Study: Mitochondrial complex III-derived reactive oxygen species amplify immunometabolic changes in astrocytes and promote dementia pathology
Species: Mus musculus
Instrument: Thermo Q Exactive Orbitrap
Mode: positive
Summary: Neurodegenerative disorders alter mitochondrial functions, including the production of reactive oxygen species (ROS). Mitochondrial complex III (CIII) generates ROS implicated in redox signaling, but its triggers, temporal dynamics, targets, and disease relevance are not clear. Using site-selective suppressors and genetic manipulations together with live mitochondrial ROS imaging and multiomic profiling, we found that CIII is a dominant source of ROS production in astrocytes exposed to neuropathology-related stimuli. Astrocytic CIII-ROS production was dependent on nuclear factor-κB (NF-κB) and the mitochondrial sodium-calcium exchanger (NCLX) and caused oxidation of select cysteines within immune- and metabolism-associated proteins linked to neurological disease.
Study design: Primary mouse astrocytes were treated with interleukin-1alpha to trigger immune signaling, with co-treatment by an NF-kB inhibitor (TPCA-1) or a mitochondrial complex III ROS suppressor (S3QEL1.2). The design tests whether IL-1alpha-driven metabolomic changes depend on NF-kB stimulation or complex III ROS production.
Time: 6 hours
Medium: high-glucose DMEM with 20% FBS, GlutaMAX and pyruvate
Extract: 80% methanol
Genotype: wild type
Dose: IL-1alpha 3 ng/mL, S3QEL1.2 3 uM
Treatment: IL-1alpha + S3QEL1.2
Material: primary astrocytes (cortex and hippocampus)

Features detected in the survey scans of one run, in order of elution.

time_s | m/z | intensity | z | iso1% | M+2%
537 | 564.176 | 1.8e5 | - | - | -
537 | 150.058 | 1.5e5 | - | - | -
537 | 647.177 | 1.5e5 | 1 | 43 | -
537 | 791.223 | 1.1e5 | 1 | 54 | -
537 | 768.230 | 1.1e5 | 1 | 65 | 42
537 | 242.019 | 9.4e4 | - | - | -
537 | 383.103 | 7.5e4 | - | - | -
537 | 505.082 | 6.8e4 | - | - | -
537 | 426.150 | 6.5e4 | - | - | -
537 | 107.049 | 6.4e4 | - | - | -
537 | 255.146 | 5.9e4 | - | - | -
537 | 649.156 | 5.4e4 | - | - | -
537 | 483.099 | 5.0e4 | - | - | -
537 | 813.216 | 4.9e4 | - | - | -
537 | 685.133 | 4.5e4 | - | - | -
537 | 590.174 | 4.4e4 | - | - | -
537 | 747.269 | 4.3e4 | - | - | -
537 | 577.181 | 4.0e4 | 1 | 54 | -
537 | 266.069 | 4.0e4 | - | - | -
537 | 154.086 | 3.4e4 | - | - | -
538 | 223.107 | 4.2e5 | 1 | 12 | -
538 | 305.098 | 4.0e5 | 1 | 22 | 18
538 | 587.169 | 4.0e5 | 1 | 56 | 16
538 | 260.074 | 3.1e5 | 1 | 6 | -
538 | 265.058 | 2.3e5 | - | - | -
538 | 164.070 | 1.2e5 | - | - | -
538 | 610.161 | 1.1e5 | 1 | 50 | -
538 | 121.065 | 1.1e5 | - | - | -
538 | 264.071 | 1.1e5 | - | - | -
538 | 227.069 | 1.1e5 | - | - | -
538 | 283.126 | 8.6e4 | - | - | -
538 | 137.060 | 6.7e4 | - | - | -
538 | 160.076 | 5.2e4 | - | - | -
538 | 950.312 | 4.2e4 | - | - | -
538 | 350.092 | 4.2e4 | - | - | -
540 | 217.154 | 4.3e5 | 1 | 15 | -
540 | 413.083 | 3.8e5 | 1 | 13 | -
540 | 118.065 | 3.3e5 | - | - | -
540 | 124.024 | 2.7e5 | - | - | -
540 | 391.101 | 2.4e5 | - | - | -
540 | 206.102 | 1.4e5 | - | - | -
540 | 429.057 | 1.3e5 | - | - | -
540 | 412.087 | 1.1e5 | - | - | -
540 | 204.063 | 9.7e4 | - | - | -
540 | 390.105 | 8.3e4 | - | - | -
540 | 325.132 | 6.5e4 | - | - | -
540 | 104.125 | 5.0e4 | - | - | -
540 | 91.054 | 4.9e4 | - | - | -
540 | 104.090 | 4.9e4 | - | - | -
540 | 124.076 | 4.6e4 | - | - | -
540 | 126.021 | 4.5e4 | - | - | -
540 | 276.048 | 4.3e4 | - | - | -
540 | 198.097 | 3.4e4 | - | - | -
540 | 109.076 | 3.3e4 | - | - | -
541 | 250.051 | 4.6e5 | 1 | 8 | 9
541 | 173.092 | 2.8e5 | - | - | -
541 | 144.102 | 2.0e5 | - | - | -
541 | 482.090 | 1.7e5 | - | - | -
541 | 295.128 | 6.8e4 | - | - | -
541 | 307.025 | 6.7e4 | - | - | -
541 | 407.075 | 6.4e4 | - | - | -
541 | 123.079 | 5.4e4 | - | - | -
541 | 220.037 | 4.9e4 | - | - | -
541 | 428.061 | 4.5e4 | - | - | -
542 | 175.119 | 3.0e5 | - | - | -
542 | 207.078 | 2.3e5 | 1 | 12 | 17
542 | 182.074 | 2.1e5 | - | - | -
542 | 277.089 | 1.5e5 | - | - | -
542 | 236.072 | 6.0e4 | - | - | -
542 | 123.084 | 4.8e4 | - | - | -
542 | 165.047 | 4.7e4 | - | - | -
542 | 172.152 | 4.4e4 | - | - | -
542 | 134.060 | 4.4e4 | - | - | -
542 | 137.065 | 4.1e4 | - | - | -
542 | 624.171 | 4.0e4 | - | - | -
542 | 146.043 | 3.4e4 | - | - | -
543 | 266.076 | 1.4e5 | - | - | -
543 | 244.094 | 1.3e5 | - | - | -
543 | 156.102 | 6.9e4 | - | - | -
543 | 287.040 | 5.9e4 | - | - | -
543 | 526.125 | 4.1e4 | - | - | -
543 | 427.054 | 3.6e4 | - | - | -
543 | 116.143 | 3.5e4 | - | - | -
545 | 203.052 | 4.2e5 | - | - | -
545 | 226.073 | 6.7e4 | - | - | -
545 | 266.109 | 6.5e4 | - | - | -
545 | 301.016 | 5.5e4 | - | - | -
545 | 342.043 | 4.4e4 | - | - | -
545 | 548.107 | 3.6e4 | - | - | -
545 | 230.113 | 3.2e4 | - | - | -
546 | 161.092 | 9.3e4 | - | - | -
546 | 248.027 | 3.9e4 | - | - | -
546 | 219.026 | 3.7e4 | - | - | -
546 | 121.040 | 3.6e4 | - | - | -
547 | 118.081 | 7.1e4 | - | - | -
547 | 218.027 | 3.7e4 | - | - | -
547 | 186.995 | 3.5e4 | - | - | -
547 | 199.069 | 3.4e4 | - | - | -
547 | 136.112 | 3.4e4 | - | - | -
548 | 329.006 | 8.2e4 | - | - | -
